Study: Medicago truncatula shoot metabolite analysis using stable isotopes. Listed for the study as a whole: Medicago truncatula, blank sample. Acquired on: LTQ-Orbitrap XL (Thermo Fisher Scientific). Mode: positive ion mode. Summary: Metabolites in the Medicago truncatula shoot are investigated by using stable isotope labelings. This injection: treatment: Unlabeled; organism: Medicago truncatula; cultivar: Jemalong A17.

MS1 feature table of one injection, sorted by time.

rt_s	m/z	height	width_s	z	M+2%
360	700.234	1.4e5	4	-	-
360	536.230	1.2e5	7	-	-
360	265.125	1.1e5	6	-	-
362	147.079	2.5e5	9	-	-
362	401.039	1.8e5	16	-	-
362	411.184	1.7e5	6	-	-
362	509.161	1.5e5	7	-	-
362	303.062	1.5e5	22	-	-
362	641.215	1.1e5	7	-	-
362	172.072	1.0e5	8	-	-
362	773.269	1.0e5	5	-	-
363	293.146	6.4e5	6	-	-
363	131.053	2.0e5	8	-	-
363	341.026	1.2e5	9	-	-
363	321.188	1.2e5	8	-	-
363	147.084	1.1e5	9	-	-
363	147.083	1.0e5	6	-	-
363	167.022	9.9e4	8	-	-
365	403.156	2.3e5	11	-	-
365	330.143	2.2e5	5	-	-
365	317.086	2.1e5	8	-	-
365	147.072	1.6e5	11	-	-
365	208.973	1.6e5	15	-	-
365	169.059	1.6e5	8	-	-
365	309.059	1.5e5	9	-	-
365	393.127	1.0e5	8	-	-
367	316.127	5.5e5	8	-	-
367	222.030	5.4e5	8	-	-
367	367.140	2.9e5	6	-	-
367	358.186	1.8e5	6	-	-
367	354.083	1.7e5	6	-	-
367	320.007	1.5e5	6	-	-
367	414.104	1.4e5	8	-	-
367	238.049	1.3e5	15	-	-
367	206.056	1.2e5	8	-	-
367	338.109	1.1e5	8	-	-
368	295.114	2.7e5	8	-	-
368	248.088	2.6e5	9	-	-
368	285.014	2.3e5	8	-	-
368	188.067	2.2e5	10	-	-
368	132.066	2.2e5	8	-	-
368	489.157	1.1e5	9	-	-
368	320.121	1.0e5	6	-	-
370	148.061	6.0e5	5	-	-
370	219.027	5.9e5	8	-	-
370	261.145	3.6e5	7	-	-
370	198.097	3.2e5	8	-	-
370	177.087	2.5e5	8	-	-
370	343.135	2.2e5	5	-	-
370	247.058	2.1e5	10	-	-
370	249.037	2.1e5	8	-	-
370	285.120	2.0e5	7	-	-
370	436.343	1.6e5	15	1	-
370	228.108	1.6e5	6	-	-
370	279.048	1.2e5	10	-	-
370	373.146	1.1e5	5	-	-
370	134.081	1.1e5	7	-	-
370	192.999	1.1e5	13	-	-
370	233.063	1.0e5	6	-	-
370	351.072	9.6e4	7	-	-
371	203.053	2.0e5	8	-	-
371	113.000	1.9e5	6	-	-
371	699.117	1.3e5	8	-	-
371	193.071	1.3e5	9	-	-
371	235.022	1.2e5	6	-	-
371	261.037	1.2e5	8	-	-
373	266.160	3.5e5	5	-	-
373	325.113	2.0e5	17	-	-
373	179.055	1.1e5	12	-	-
375	280.114	3.0e5	8	-	-
375	252.108	2.3e5	6	-	-
375	104.071	1.6e5	5	-	-
375	291.130	1.3e5	6	-	-
376	115.050	4.5e5	20	1	-
376	163.060	3.2e5	14	1	-
376	186.016	1.8e5	8	-	-
376	116.071	1.4e5	12	-	-
376	103.050	9.6e4	1036	-	-
377	270.202	6.6e5	6	-	-
377	105.110	5.9e5	9	1	-
377	145.050	4.5e5	20	1	-
377	722.236	1.4e5	12	1	9
377	183.086	1.4e5	10	-	-
377	173.056	1.4e5	7	-	-
377	273.119	1.2e5	7	-	-
377	266.109	1.1e5	6	-	-
377	236.124	1.0e5	6	-	-
379	258.110	3.1e5	7	1	-
379	144.048	1.7e5	10	-	-
379	191.066	1.3e5	10	-	-
380	166.053	5.1e5	4	1	5
380	117.030	3.8e5	4	-	-
380	293.063	1.2e5	9	-	-
380	475.177	1.1e5	10	1	-
380	389.166	1.1e5	8	-	-
382	127.039	4.4e5	13	1	-
382	159.076	3.9e5	6	-	-
382	177.076	3.4e5	9	-	-
382	212.113	2.7e5	11	1	-
382	141.055	2.6e5	11	1	-
